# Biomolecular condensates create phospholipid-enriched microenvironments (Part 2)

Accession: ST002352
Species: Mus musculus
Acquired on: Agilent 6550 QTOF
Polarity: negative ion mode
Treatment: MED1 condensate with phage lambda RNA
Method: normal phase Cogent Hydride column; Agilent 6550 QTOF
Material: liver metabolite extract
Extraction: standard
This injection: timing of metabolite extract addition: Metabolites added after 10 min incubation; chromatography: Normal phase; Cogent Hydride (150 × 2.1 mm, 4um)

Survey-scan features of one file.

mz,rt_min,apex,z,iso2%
503.008,9.24,8.4e3,-,-
636.039,9.24,8.2e3,-,-
282.017,9.24,7.9e3,-,-
307.002,9.24,7.8e3,-,-
203.068,9.26,4.2e4,-,-
68.996,9.26,4.1e4,-,-
428.042,9.26,3.1e4,-,-
255.233,9.26,2.9e4,-,-
61.988,9.26,2.6e4,-,-
117.928,9.26,1.9e4,-,-
408.051,9.26,1.7e4,-,-
270.988,9.26,1.7e4,-,-
136.992,9.26,1.1e4,-,-
458.997,9.26,9.1e3,-,-
280.990,9.26,8.5e3,-,-
196.986,9.26,8.4e3,-,-
304.999,9.26,8.2e3,-,-
270.005,9.26,7.7e3,-,-
365.003,9.26,7.2e3,-,-
430.021,9.26,6.7e3,-,-
254.007,9.26,6.4e3,-,-
297.006,9.26,6.3e3,-,-
637.023,9.26,6.3e3,-,-
319.008,9.28,3.7e4,1,-
242.987,9.28,2.8e4,-,-
97.961,9.28,2.6e4,-,-
321.000,9.28,2.0e4,-,-
202.072,9.28,2.0e4,-,-
450.019,9.28,1.0e4,-,-
113.926,9.28,9.3e3,-,-
550.129,9.28,8.8e3,-,-
429.020,9.28,8.2e3,-,-
204.994,9.28,7.5e3,-,-
287.007,9.28,7.5e3,-,-
313.008,9.28,7.3e3,-,-
387.006,9.28,7.2e3,-,-
401.010,9.28,6.9e3,-,-
325.004,9.28,6.7e3,-,-
323.524,9.28,6.7e3,-,-
60.017,9.29,4.5e4,-,-
290.036,9.29,3.2e4,-,-
220.989,9.29,2.2e4,-,-
383.192,9.29,1.7e4,-,-
403.003,9.29,8.9e3,-,-
284.268,9.29,7.2e3,-,-
265.003,9.29,6.7e3,-,-
587.018,9.29,6.6e3,-,-
1034.992,9.31,3.8e4,-,-
229.046,9.31,2.3e4,-,-
265.075,9.31,1.6e4,-,-
348.904,9.31,1.6e4,-,-
294.986,9.31,1.5e4,-,-
212.060,9.31,1.4e4,-,-
185.057,9.31,1.2e4,-,-
267.011,9.31,1.1e4,-,-
581.257,9.31,8.3e3,-,-
449.098,9.31,7.6e3,-,-
288.951,9.31,7.1e3,-,-
133.924,9.31,7.0e3,-,-
191.039,9.31,7.0e3,-,-
244.988,9.33,2.2e4,-,-
266.931,9.33,1.8e4,-,-
131.945,9.33,1.3e4,-,-
142.995,9.33,9.9e3,-,-
374.990,9.33,8.8e3,-,-
430.835,9.33,8.7e3,-,-
405.012,9.33,7.0e3,-,-
381.009,9.33,6.9e3,-,-
419.007,9.33,6.0e3,-,-
252.998,9.34,2.3e4,-,-
252.015,9.34,1.6e4,-,-
309.000,9.34,1.4e4,-,-
202.998,9.34,1.3e4,-,-
119.035,9.34,1.3e4,-,-
564.919,9.34,1.2e4,-,-
171.139,9.34,1.0e4,-,-
374.899,9.34,1.0e4,-,-
711.006,9.34,1.0e4,-,-
709.008,9.34,9.4e3,-,-
441.004,9.34,9.2e3,-,-
371.868,9.34,9.0e3,-,-
566.916,9.34,8.1e3,-,-
34.968,9.34,8.1e3,-,-
204.015,9.34,7.9e3,-,-
402.005,9.34,7.8e3,-,-
269.249,9.34,7.6e3,-,-
265.148,9.34,7.0e3,-,-
607.020,9.34,6.2e3,-,-
170.992,9.36,2.4e4,-,-
645.083,9.36,1.9e4,-,-
175.996,9.36,1.6e4,-,-
431.009,9.36,1.2e4,-,-
376.992,9.36,1.2e4,-,-
707.011,9.36,1.0e4,-,-
210.006,9.36,9.4e3,-,-
311.169,9.36,9.3e3,-,-
241.006,9.36,8.7e3,-,-
177.994,9.36,8.0e3,-,-
372.867,9.36,7.8e3,-,-
413.015,9.36,7.6e3,-,-
275.007,9.36,6.8e3,-,-
437.011,9.36,6.7e3,-,-
417.073,9.38,4.0e4,-,-
94.995,9.38,3.4e4,-,-
176.998,9.38,1.7e4,-,-
822.133,9.38,1.4e4,-,-
647.075,9.38,1.3e4,-,-
218.990,9.38,1.2e4,-,-
649.070,9.38,1.1e4,-,-
44.997,9.38,9.6e3,-,-
284.942,9.38,8.9e3,-,-
227.202,9.38,8.9e3,-,-
268.995,9.38,8.1e3,-,-
237.000,9.38,6.2e3,-,-
566.092,9.39,2.5e4,-,-
351.104,9.39,1.9e4,-,-
259.002,9.39,1.2e4,-,-
309.578,9.39,9.9e3,-,-
545.010,9.39,7.9e3,-,-
399.010,9.39,7.7e3,-,-
509.005,9.39,7.1e3,-,-
703.010,9.41,1.5e4,-,-
469.016,9.41,1.4e4,-,-
705.008,9.41,1.3e4,-,-
426.995,9.41,8.7e3,-,-
196.886,9.41,8.2e3,-,-
318.005,9.41,8.0e3,-,-
308.099,9.43,3.1e4,-,-
229.073,9.43,1.3e4,-,-
280.994,9.43,7.4e3,-,-
455.010,9.43,7.2e3,-,-
254.913,9.44,3.6e4,-,-
449.017,9.44,3.5e4,-,-
253.915,9.44,3.1e4,-,-
156.928,9.44,2.6e4,-,-
326.993,9.44,1.6e4,-,-
286.019,9.44,1.0e4,-,-
190.999,9.44,1.0e4,-,-
987.096,9.44,9.9e3,-,-
356.892,9.44,8.8e3,-,-
491.005,9.44,8.4e3,-,-
1049.021,9.44,8.2e3,-,-
568.045,9.44,7.4e3,-,-
567.018,9.44,6.3e3,-,-
699.009,9.46,2.8e4,1,72
330.894,9.46,2.3e4,-,-
1045.021,9.46,1.7e4,1,60
610.073,9.46,1.5e4,-,-
272.055,9.46,1.3e4,-,-
1043.025,9.46,1.3e4,-,-
989.093,9.46,1.0e4,-,-
196.904,9.47,1.4e4,-,-
259.130,9.47,1.3e4,-,-
92.996,9.47,1.1e4,-,-
643.088,9.47,1.0e4,-,-
177.936,9.47,8.9e3,-,-
218.945,9.47,8.7e3,-,-
139.999,9.47,7.5e3,-,-
195.906,9.49,2.9e4,-,-
304.063,9.49,2.6e4,-,-
146.082,9.49,1.3e4,-,-
732.973,9.49,1.2e4,-,-
717.001,9.49,1.2e4,-,-
424.989,9.49,1.1e4,-,-
249.979,9.51,1.9e4,-,-
734.972,9.51,1.0e4,-,-
302.009,9.51,1.0e4,-,-
523.007,9.51,7.7e3,-,-
368.992,9.52,3.1e4,-,-
386.957,9.52,2.5e4,-,-
370.986,9.52,1.6e4,-,-
469.007,9.52,1.0e4,-,-
192.912,9.52,9.5e3,-,-
290.008,9.52,9.1e3,-,-
173.958,9.54,2.9e4,-,-
427.219,9.54,1.8e4,-,-
632.086,9.54,1.7e4,-,-
375.106,9.54,1.5e4,-,-
435.083,9.54,1.3e4,-,-
528.957,9.54,9.4e3,-,-
354.057,9.54,9.0e3,-,-
275.052,9.56,1.3e4,-,-
285.002,9.56,1.2e4,-,-
604.065,9.56,1.2e4,-,-
296.923,9.56,1.1e4,-,-
186.975,9.57,4.2e4,-,-
542.952,9.57,3.1e4,-,-
331.072,9.57,2.3e4,-,-
338.008,9.57,1.9e4,-,-
607.133,9.57,1.7e4,-,-
330.094,9.57,1.6e4,-,-
202.946,9.57,1.5e4,-,-
447.028,9.57,1.4e4,-,-
520.971,9.57,1.2e4,-,-
215.064,9.57,9.2e3,-,-
247.941,9.59,2.8e4,-,-
306.963,9.59,2.3e4,-,-
156.999,9.59,1.9e4,-,-
258.922,9.59,1.9e4,-,-
249.977,9.59,1.7e4,-,-
324.919,9.59,1.4e4,-,-
331.021,9.59,1.2e4,-,-
131.043,9.59,1.1e4,-,-
99.009,9.59,1.0e4,-,-
395.088,9.59,9.7e3,-,-
169.018,9.61,4.0e4,-,-
350.915,9.61,3.5e4,-,-
283.264,9.61,3.0e4,-,-
313.065,9.61,2.6e4,-,-
352.858,9.61,2.2e4,-,-
247.058,9.61,2.1e4,-,-
306.908,9.61,1.8e4,-,-
544.949,9.61,1.6e4,-,-
335.902,9.61,1.6e4,-,-
473.022,9.61,1.1e4,-,-
272.884,9.61,1.1e4,-,-
290.100,9.61,1.1e4,-,-
295.890,9.61,9.6e3,-,-
430.835,9.62,2.2e4,-,-
248.081,9.62,2.2e4,-,-
293.177,9.62,2.0e4,-,-
176.056,9.62,1.9e4,-,-
234.994,9.62,1.6e4,-,-
474.842,9.62,1.3e4,-,-
235.923,9.62,1.3e4,-,-
396.866,9.62,1.1e4,-,-
154.949,9.64,4.2e4,-,-
329.038,9.64,3.7e4,-,-
333.038,9.64,2.9e4,-,-
157.062,9.64,2.8e4,-,-
294.944,9.64,2.1e4,-,-
260.957,9.64,1.7e4,-,-
226.997,9.64,1.7e4,-,-
373.009,9.64,1.5e4,-,-
208.935,9.64,1.3e4,-,-
227.041,9.64,1.2e4,-,-
370.001,9.64,1.1e4,-,-
417.009,9.64,1.0e4,-,-
94.981,9.66,3.0e4,-,-
215.013,9.66,2.2e4,-,-
359.037,9.69,2.8e4,-,-
323.024,9.69,2.4e4,-,-
513.115,9.69,2.3e4,-,-
407.023,9.72,1.9e4,-,-
303.197,9.74,3.3e4,-,-
659.080,9.74,2.3e4,-,-
961.170,9.74,2.1e4,-,-
366.044,9.81,4.1e4,-,-
288.066,9.81,3.2e4,-,-
1034.992,9.82,2.0e4,-,-
651.113,9.84,3.6e4,-,-
635.142,9.84,2.7e4,-,-
189.041,9.84,2.6e4,-,-
321.038,9.86,2.2e4,-,-
247.941,9.86,1.9e4,-,-
244.987,9.86,1.9e4,-,-
264.074,9.86,1.7e4,-,-
194.990,9.86,1.6e4,-,-
293.892,9.87,3.5e4,-,-
294.890,9.87,2.4e4,-,-
339.048,9.87,2.4e4,-,-
173.003,9.87,2.1e4,-,-
252.998,9.87,1.9e4,-,-
176.936,9.89,4.0e4,-,-
203.067,9.89,3.7e4,-,-
359.039,9.89,3.4e4,-,-
175.938,9.89,2.7e4,-,-
348.006,9.89,2.0e4,-,-
128.036,9.94,4.1e4,-,-
123.044,9.94,3.6e4,-,-
102.056,9.94,3.1e4,-,-
215.013,9.94,2.8e4,-,-
329.038,9.95,3.4e4,-,-
639.094,9.95,2.9e4,-,-
447.036,9.95,2.6e4,-,-
313.065,9.95,2.3e4,-,-
621.132,9.97,4.5e4,-,-
620.150,10.02,4.3e4,-,-
638.109,10.05,3.5e4,-,-
619.162,10.07,4.0e4,-,-
603.188,10.07,3.3e4,-,-
144.547,10.07,2.6e4,-,-
272.089,10.10,3.2e4,-,-
202.120,10.10,3.1e4,-,-
288.122,10.14,4.3e4,-,-
634.128,10.15,4.0e4,-,-
314.996,10.17,3.7e4,-,-
203.068,10.17,3.1e4,-,-
184.029,10.17,2.9e4,-,-
174.041,10.17,2.5e4,-,-
171.500,10.19,3.5e4,-,-
252.915,10.19,3.2e4,-,-
292.945,10.19,2.7e4,-,-
233.925,10.19,2.4e4,-,-
176.942,10.22,4.3e4,-,-
418.965,10.22,3.0e4,-,-
323.022,10.22,2.9e4,-,-
639.093,10.29,4.1e4,-,-
203.104,10.45,3.2e4,-,-
191.020,10.62,3.2e4,-,-
60.017,10.62,2.9e4,-,-
96.960,10.62,2.7e4,-,-
145.540,10.63,3.2e4,-,-
335.047,10.65,3.4e4,-,-
340.001,10.65,2.7e4,-,-
238.892,10.67,3.9e4,-,-
100.934,10.67,3.2e4,-,-
238.892,10.90,2.8e4,-,-
203.104,11.05,4.2e4,-,-
145.541,11.05,3.9e4,-,-
159.114,11.05,3.2e4,-,-
238.892,11.13,3.6e4,-,-
445.033,11.18,3.7e4,-,-
130.944,11.41,4.2e4,-,-
262.069,11.43,4.3e4,-,-
141.067,11.43,3.5e4,-,-
145.540,11.43,2.7e4,-,-
204.942,11.56,2.5e4,-,-
335.047,11.59,3.3e4,-,-
301.908,11.68,3.2e4,-,-
299.912,11.68,2.5e4,-,-
158.993,11.69,3.8e4,-,-
144.991,11.69,2.6e4,-,-
276.875,11.69,2.5e4,-,-
191.020,11.71,4.5e4,-,-
192.962,11.71,4.4e4,-,-
141.017,11.71,2.8e4,-,-
292.943,11.74,3.4e4,-,-
224.948,11.74,2.2e4,-,-
244.955,11.76,3.0e4,-,-
466.808,11.79,2.0e4,-,-
406.842,11.79,1.9e4,-,-
263.910,11.81,2.0e4,-,-
522.783,11.81,1.9e4,-,-
177.949,11.81,1.9e4,-,-
404.847,11.82,2.5e4,-,-
94.981,11.82,1.6e4,-,-
564.795,11.84,4.5e4,1,-
380.848,11.84,4.2e4,-,-
442.810,11.84,3.6e4,-,-
562.799,11.84,2.9e4,-,-
102.975,11.86,3.4e4,-,-
426.851,11.86,2.0e4,-,-
724.740,11.86,1.8e4,-,-
160.935,11.86,1.4e4,-,-
321.881,11.87,4.2e4,-,-
260.914,11.87,4.2e4,-,-
424.855,11.87,3.2e4,-,-
440.814,11.87,1.9e4,-,-
323.877,11.87,1.9e4,-,-
366.884,11.87,1.7e4,-,-
378.852,11.89,3.4e4,-,-
566.791,11.89,2.7e4,-,-
298.879,11.89,2.7e4,-,-
640.777,11.89,1.6e4,-,-
376.856,11.91,2.9e4,-,-
622.766,11.91,2.1e4,-,-
624.762,11.91,2.0e4,-,-
422.860,11.91,1.9e4,-,-
644.768,11.91,1.5e4,-,-
241.908,11.92,2.7e4,-,-
642.772,11.92,2.0e4,-,-
346.878,11.92,1.8e4,-,-
563.798,11.92,1.7e4,-,-
340.896,11.92,1.4e4,-,-
275.125,11.96,2.0e4,-,-
481.830,11.96,1.9e4,-,-
286.911,11.99,4.5e4,-,-
285.915,12.01,2.4e4,-,-
344.882,12.02,3.1e4,-,-
484.823,12.02,2.3e4,-,-
482.826,12.05,4.5e4,-,-
154.062,12.05,3.8e4,-,-
480.831,12.07,3.7e4,-,-
282.919,12.07,3.6e4,-,-
283.919,12.07,2.1e4,-,-
342.886,12.12,4.0e4,-,-
144.975,12.17,4.1e4,-,-
162.984,12.22,2.3e4,-,-
389.052,12.30,4.2e4,-,-
289.509,12.34,2.3e4,-,-
144.991,12.34,2.2e4,-,-
222.953,12.45,2.4e4,-,-
130.944,12.52,3.1e4,-,-
142.980,12.55,2.9e4,-,-
415.063,12.70,3.7e4,-,-
94.981,12.95,2.7e4,-,-
352.053,12.96,4.2e4,-,-
289.550,13.15,2.8e4,-,-
123.044,13.89,2.6e4,-,-
203.104,13.93,2.4e4,-,-
123.044,14.19,2.9e4,-,-
194.906,14.52,3.8e4,-,-
340.001,14.54,4.5e4,-,-
595.019,15.13,2.7e4,-,-
123.044,15.21,2.7e4,-,-
352.053,15.21,2.5e4,-,-
273.590,15.30,3.1e4,-,-
840.277,15.31,3.3e4,-,-
242.080,15.33,2.9e4,-,-
